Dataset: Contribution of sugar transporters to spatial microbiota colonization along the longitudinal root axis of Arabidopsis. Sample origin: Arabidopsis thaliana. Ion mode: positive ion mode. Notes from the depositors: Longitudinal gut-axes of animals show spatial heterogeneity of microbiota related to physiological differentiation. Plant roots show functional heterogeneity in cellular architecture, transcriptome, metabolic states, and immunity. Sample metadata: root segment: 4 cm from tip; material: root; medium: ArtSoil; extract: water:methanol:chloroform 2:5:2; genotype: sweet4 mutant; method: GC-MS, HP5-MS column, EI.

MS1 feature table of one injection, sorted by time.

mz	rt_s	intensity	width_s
267.0	833	9.2e3	2
475.0	833	6.9e3	2
415.0	833	4.3e3	2
460.9	833	2.8e3	2
339.0	833	2.6e3	2
295.1	833	9.2e3	2
325.0	833	7.6e3	2
459.0	833	7.2e3	2
265.0	833	3.5e3	2
489.1	833	3.2e3	2
477.0	833	2.7e3	2
413.0	833	2.5e3	2
279.0	833	2.4e3	2
193.0	833	2.0e3	3
250.9	833	1.9e3	2
399.0	834	2.3e3	2
145.0	834	2.3e3	3
387.0	834	2.1e3	4
118.0	835	2.1e3	4
230.0	835	2.6e3	2
246.1	835	5.6e3	2
299.0	835	5.1e3	2
270.0	835	4.0e3	2
305.1	835	3.2e3	2
315.0	835	2.2e3	2
227.0	836	2.6e3	3
360.1	836	2.0e3	2
318.1	836	1.7e3	2
255.0	836	1.7e3	2
210.9	836	1.7e3	3
199.1	837	4.1e3	4
193.0	838	2.9e3	2
142.1	838	4.8e3	4
174.0	838	2.8e3	2
217.1	838	1.1e4	4
189.0	839	3.7e3	4
218.0	839	3.7e3	4
256.1	839	4.0e3	2
258.1	839	2.9e3	3
157.1	840	5.6e3	2
